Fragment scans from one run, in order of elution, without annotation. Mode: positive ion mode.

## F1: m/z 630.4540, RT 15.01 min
ProductMz | INTENSITY
--- | ---
107.088 | 4
109.101 | 6
121.067 | 5
143.084 | 5
161.057 | 5
179.086 | 6
197.133 | 10
199.109 | 5
207.119 | 11
211.110 | 7
225.129 | 11
227.106 | 5
235.110 | 5
239.055 | 15
239.177 | 9
241.072 | 18
249.163 | 11
253.123 | 10
257.063 | 8
267.174 | 36
268.178 | 11
277.158 | 23
278.161 | 7
285.182 | 4
295.168 | 100
296.172 | 21
313.176 | 31
314.182 | 6
329.189 | 6
338.178 | 7
339.177 | 16
355.187 | 4
356.189 | 22
357.186 | 86
358.186 | 17
359.185 | 7

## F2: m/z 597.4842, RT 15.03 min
ProductMz | INTENSITY
--- | ---
190.123 | 4
192.140 | 9
207.066 | 5
225.076 | 36
236.128 | 4
262.106 | 14
264.123 | 100
265.125 | 14
280.121 | 5
281.137 | 11
282.133 | 31
283.138 | 4
299.148 | 9
336.178 | 6
337.198 | 4
338.194 | 39
339.200 | 7
394.258 | 3
411.270 | 10

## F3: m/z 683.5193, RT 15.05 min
ProductMz | INTENSITY
--- | ---
262.142 | 5
269.098 | 4
280.155 | 4
290.139 | 3
306.133 | 9
308.149 | 100
309.151 | 15
326.160 | 9
364.212 | 24
365.215 | 5
380.207 | 4
382.219 | 12
420.276 | 4
494.345 | 19
495.347 | 5
606.471 | 4

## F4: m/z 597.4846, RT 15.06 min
ProductMz | INTENSITY
--- | ---
190.122 | 5
192.138 | 9
207.067 | 4
225.075 | 28
236.127 | 3
262.106 | 10
264.123 | 100
265.126 | 16
280.117 | 5
281.139 | 10
282.133 | 32
283.136 | 3
299.147 | 5
336.178 | 5
337.197 | 5
338.195 | 45
339.199 | 7
394.253 | 4
411.274 | 8
450.319 | 4
523.401 | 4

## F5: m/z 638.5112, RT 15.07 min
ProductMz | INTENSITY
--- | ---
102.090 | 100
126.133 | 12
137.135 | 11
152.066 | 9
153.061 | 16
154.036 | 9
168.044 | 10
203.175 | 10
212.051 | 12
219.206 | 9
221.185 | 10
229.005 | 10
245.217 | 9
322.009 | 9
327.389 | 12
331.258 | 14
335.171 | 18
335.205 | 10
336.163 | 11
353.164 | 18
369.208 | 13
379.178 | 23
379.188 | 17
380.169 | 36
394.691 | 12
395.187 | 25
403.148 | 10
409.386 | 9
517.368 | 9
553.425 | 9
558.520 | 9
567.303 | 14
577.389 | 10
601.488 | 48
621.230 | 13
623.372 | 14

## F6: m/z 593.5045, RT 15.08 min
ProductMz | INTENSITY
--- | ---
71.085 | 6
109.102 | 3
139.073 | 3
163.114 | 4
177.168 | 7
189.088 | 3
190.122 | 4
206.113 | 3
216.106 | 5
220.094 | 9
234.113 | 7
262.106 | 100
263.109 | 10
264.123 | 22
280.118 | 48
281.119 | 8
282.131 | 7
315.303 | 6
327.336 | 4
336.180 | 41
336.247 | 3
337.178 | 9
338.190 | 9
392.243 | 13
397.382 | 32
398.376 | 3
448.308 | 13
515.253 | 4
578.443 | 3

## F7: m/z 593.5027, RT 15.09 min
ProductMz | INTENSITY
--- | ---
139.076 | 4
147.114 | 4
157.105 | 3
190.092 | 4
191.186 | 5
216.098 | 7
220.096 | 10
225.125 | 5
234.112 | 8
238.111 | 5
244.092 | 3
262.107 | 100
263.110 | 9
264.121 | 19
267.178 | 6
280.117 | 75
280.170 | 5
281.118 | 5
282.132 | 9
285.180 | 4
318.173 | 9
336.180 | 49
337.178 | 7
338.194 | 6
353.176 | 5
392.241 | 9
397.386 | 23
448.302 | 24
504.376 | 4
515.236 | 3

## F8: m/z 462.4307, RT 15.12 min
ProductMz | INTENSITY
--- | ---
109.100 | 6
149.132 | 3
175.147 | 4
189.167 | 4
193.193 | 5
201.163 | 4
203.183 | 6
215.177 | 3
219.175 | 5
219.212 | 8
233.192 | 4
369.349 | 4
409.380 | 36
410.383 | 15
427.392 | 100
428.394 | 33
429.395 | 6

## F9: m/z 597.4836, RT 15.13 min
ProductMz | INTENSITY
--- | ---
163.111 | 3
190.120 | 3
192.138 | 9
220.095 | 3
225.076 | 4
262.107 | 24
263.111 | 6
264.123 | 100
265.125 | 16
280.116 | 14
281.124 | 4
282.133 | 39
283.136 | 6
336.178 | 9
337.197 | 4
338.195 | 27
339.196 | 5
394.255 | 4
448.301 | 3

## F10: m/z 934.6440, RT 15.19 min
ProductMz | INTENSITY
--- | ---
219.175 | 7
259.169 | 13
260.171 | 3
415.173 | 15
416.176 | 3
471.237 | 21
472.238 | 5
527.298 | 48
528.302 | 15
563.225 | 3
581.235 | 15
582.241 | 5
583.361 | 12
584.364 | 4
619.285 | 4
637.299 | 33
638.303 | 12
639.422 | 10
640.429 | 4
675.355 | 8
676.354 | 3
693.362 | 58
694.365 | 23
695.367 | 5
731.413 | 14
732.417 | 6
749.424 | 88
750.428 | 39
751.431 | 8
787.474 | 4
805.487 | 28
806.489 | 14
807.491 | 3
861.549 | 9
862.553 | 4
934.640 | 100

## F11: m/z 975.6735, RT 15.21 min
ProductMz | INTENSITY
--- | ---
137.132 | 1
205.125 | 2
219.174 | 1
397.379 | 1
438.499 | 7
439.503 | 4
440.504 | 1
441.383 | 1
441.511 | 1
663.312 | 1
718.352 | 1
719.346 | 1
774.411 | 1
774.447 | 1
775.418 | 1
814.672 | 1
830.509 | 1
973.638 | 1
973.723 | 1
975.665 | 100

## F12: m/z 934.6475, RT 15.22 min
ProductMz | INTENSITY
--- | ---
219.175 | 5
259.170 | 4
415.175 | 11
471.237 | 17
472.240 | 4
527.300 | 36
528.302 | 12
581.237 | 12
582.240 | 4
583.362 | 10
584.365 | 4
619.289 | 4
637.300 | 29
638.303 | 11
639.424 | 8
640.428 | 3
675.351 | 8
676.355 | 3
693.363 | 53
694.366 | 21
695.367 | 5
731.414 | 14
732.417 | 7
749.427 | 96
750.429 | 35
751.431 | 8
787.478 | 4
805.489 | 24
806.490 | 11
861.550 | 6
862.554 | 4
934.645 | 100

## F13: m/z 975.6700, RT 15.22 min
ProductMz | INTENSITY
--- | ---
205.124 | 1
259.166 | 1
438.500 | 7
439.509 | 3
440.513 | 1
459.184 | 1
775.431 | 1
973.665 | 1
975.668 | 100

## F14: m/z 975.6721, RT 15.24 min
ProductMz | INTENSITY
--- | ---
205.125 | 1
438.499 | 5
439.501 | 2
440.507 | 1
975.667 | 100

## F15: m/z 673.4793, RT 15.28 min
ProductMz | INTENSITY
--- | ---
93.074 | 5
109.099 | 7
119.085 | 9
127.113 | 7
133.085 | 5
135.074 | 4
139.077 | 6
145.100 | 4
190.937 | 5
208.101 | 5
214.149 | 4
219.963 | 5
225.135 | 5
229.086 | 6
253.153 | 7
261.160 | 4
267.170 | 12
271.136 | 4
271.247 | 7
273.182 | 4
281.118 | 5
295.161 | 8
313.177 | 23
356.185 | 5
396.264 | 5
413.382 | 6
415.045 | 4
519.450 | 6
558.408 | 4
617.451 | 6
632.674 | 5
643.031 | 4
657.603 | 14
658.605 | 7
671.580 | 6
673.478 | 100

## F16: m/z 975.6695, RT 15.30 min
ProductMz | INTENSITY
--- | ---
438.502 | 87
439.503 | 35
440.502 | 7
975.671 | 100

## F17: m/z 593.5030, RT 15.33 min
ProductMz | INTENSITY
--- | ---
93.071 | 5
107.966 | 4
109.101 | 7
119.087 | 4
121.063 | 4
121.105 | 4
123.115 | 4
125.099 | 4
133.085 | 4
139.072 | 5
150.060 | 4
161.132 | 5
177.089 | 4
177.163 | 9
190.118 | 12
219.212 | 4
234.111 | 4
234.147 | 5
262.107 | 100
262.143 | 10
263.115 | 8
267.177 | 6
280.118 | 65
281.121 | 12
293.142 | 5
313.187 | 12
315.299 | 10
336.179 | 45
355.192 | 6
390.294 | 6
397.378 | 58
398.385 | 11
448.308 | 10
449.311 | 4
515.259 | 12
576.363 | 4

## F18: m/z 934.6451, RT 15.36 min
ProductMz | INTENSITY
--- | ---
219.177 | 3
259.169 | 100
260.173 | 25
261.171 | 3
415.174 | 10
471.234 | 12
527.300 | 30
528.304 | 13
581.237 | 6
583.360 | 8
584.366 | 3
637.302 | 20
638.298 | 8
639.418 | 6
675.354 | 4
693.361 | 34
694.363 | 12
695.370 | 3
731.413 | 9
732.419 | 3
749.423 | 60
750.427 | 25
751.432 | 6
805.486 | 24
806.487 | 12
807.491 | 3
861.553 | 5
934.636 | 78

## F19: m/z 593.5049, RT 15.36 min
ProductMz | INTENSITY
--- | ---
93.070 | 11
102.093 | 5
103.076 | 4
109.070 | 3
109.105 | 3
123.082 | 4
123.113 | 4
125.128 | 3
139.075 | 10
175.142 | 4
177.171 | 10
191.184 | 5
198.095 | 4
220.101 | 4
251.152 | 3
262.105 | 100
263.113 | 8
280.114 | 39
281.119 | 8
295.173 | 7
300.146 | 6
313.180 | 9
315.308 | 10
321.082 | 4
327.341 | 7
336.189 | 40
337.191 | 3
353.171 | 4
392.245 | 10
397.381 | 64
398.387 | 7
448.297 | 5
508.527 | 3
508.557 | 5
578.168 | 4
591.397 | 4

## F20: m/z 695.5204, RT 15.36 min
ProductMz | INTENSITY
--- | ---
256.133 | 4
274.143 | 6
302.139 | 5
320.149 | 100
321.151 | 18
338.158 | 8
376.213 | 22
377.209 | 5
394.222 | 26
395.223 | 8
506.348 | 22
507.349 | 10
618.472 | 5

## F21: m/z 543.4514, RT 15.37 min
ProductMz | INTENSITY
--- | ---
88.072 | 9
108.916 | 8
111.118 | 9
116.894 | 9
132.085 | 9
137.138 | 8
149.135 | 15
163.147 | 9
181.149 | 8
185.075 | 10
187.111 | 8
189.161 | 10
191.181 | 100
193.190 | 8
201.165 | 8
205.196 | 16
217.192 | 43
219.204 | 10
231.219 | 17
249.168 | 10
254.280 | 11
295.168 | 9
313.286 | 18
339.392 | 8
395.366 | 77
395.414 | 18
396.365 | 57
397.372 | 15
409.378 | 18
410.385 | 10
423.362 | 75
424.356 | 14
425.370 | 22
425.412 | 9
434.289 | 10
508.342 | 8

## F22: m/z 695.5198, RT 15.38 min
ProductMz | INTENSITY
--- | ---
274.144 | 4
302.140 | 6
320.149 | 100
321.151 | 18
338.159 | 8
376.211 | 26
377.212 | 5
394.220 | 30
395.224 | 7
432.270 | 4
506.346 | 24
507.350 | 9
618.471 | 6

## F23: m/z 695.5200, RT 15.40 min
ProductMz | INTENSITY
--- | ---
274.144 | 6
292.153 | 3
302.138 | 8
320.149 | 100
321.152 | 19
338.159 | 6
376.211 | 23
377.214 | 5
394.222 | 32
395.223 | 7
432.272 | 3
506.346 | 33
507.349 | 10
562.409 | 3
618.477 | 6
619.472 | 3

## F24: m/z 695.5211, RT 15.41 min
ProductMz | INTENSITY
--- | ---
274.141 | 3
302.136 | 6
320.149 | 100
321.151 | 19
338.158 | 8
376.211 | 28
377.214 | 7
394.221 | 28
395.222 | 7
506.346 | 33
507.346 | 9
618.472 | 5

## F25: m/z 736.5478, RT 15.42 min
ProductMz | INTENSITY
--- | ---
83.021 | 3
89.940 | 3
113.129 | 3
121.103 | 3
123.117 | 4
175.153 | 3
181.045 | 5
189.164 | 3
201.041 | 3
205.217 | 3
239.141 | 3
240.912 | 4
246.226 | 4
252.057 | 4
259.105 | 4
267.170 | 3
269.154 | 4
276.888 | 3
295.223 | 3
298.186 | 7
300.276 | 3
313.660 | 3
330.132 | 3
331.108 | 3
338.046 | 3
346.057 | 3
348.147 | 41
366.153 | 5
397.383 | 3
409.377 | 5
485.232 | 3
509.382 | 3
575.442 | 3
733.488 | 5
734.492 | 13
736.544 | 100

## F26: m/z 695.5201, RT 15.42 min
ProductMz | INTENSITY
--- | ---
274.142 | 4
302.139 | 7
320.149 | 100
321.152 | 20
338.160 | 8
376.210 | 24
377.211 | 6
394.220 | 22
395.223 | 4
506.347 | 23
507.351 | 7
618.473 | 4

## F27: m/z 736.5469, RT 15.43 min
ProductMz | INTENSITY
--- | ---
106.041 | 3
124.852 | 2
136.122 | 2
158.112 | 3
174.136 | 3
177.161 | 3
187.143 | 3
192.076 | 2
200.912 | 3
201.126 | 2
233.181 | 2
237.245 | 3
255.139 | 3
255.165 | 2
258.149 | 2
278.252 | 2
304.158 | 6
313.167 | 2
313.195 | 3
313.280 | 2
348.145 | 24
349.145 | 4
409.380 | 10
410.384 | 5
450.305 | 2
460.295 | 2
533.416 | 2
578.164 | 2
590.407 | 3
652.807 | 2
671.890 | 2
696.065 | 2
733.477 | 2
734.480 | 11
734.535 | 5
736.540 | 100

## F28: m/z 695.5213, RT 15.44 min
ProductMz | INTENSITY
--- | ---
274.141 | 5
302.137 | 5
320.148 | 100
321.152 | 17
338.159 | 8
376.211 | 26
377.214 | 7
394.221 | 25
395.226 | 6
432.275 | 3
506.346 | 29
507.348 | 8
618.469 | 6

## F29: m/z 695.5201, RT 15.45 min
ProductMz | INTENSITY
--- | ---
256.133 | 4
274.145 | 5
302.136 | 5
320.149 | 100
321.152 | 18
338.161 | 7
376.211 | 21
377.212 | 6
394.221 | 20
395.226 | 5
506.346 | 26
507.348 | 10
618.468 | 4

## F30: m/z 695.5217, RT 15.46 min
ProductMz | INTENSITY
--- | ---
274.143 | 5
302.138 | 6
320.148 | 100
321.153 | 20
338.159 | 8
376.210 | 28
377.214 | 5
394.220 | 24
395.221 | 6
432.275 | 4
506.346 | 30
507.350 | 8
562.404 | 4
618.468 | 6

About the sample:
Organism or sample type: Euphorbia weberbaueri
Instrument: Maxis II q-TOF
Preparation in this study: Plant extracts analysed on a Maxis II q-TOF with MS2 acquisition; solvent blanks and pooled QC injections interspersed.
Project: Various plant parts
MassIVE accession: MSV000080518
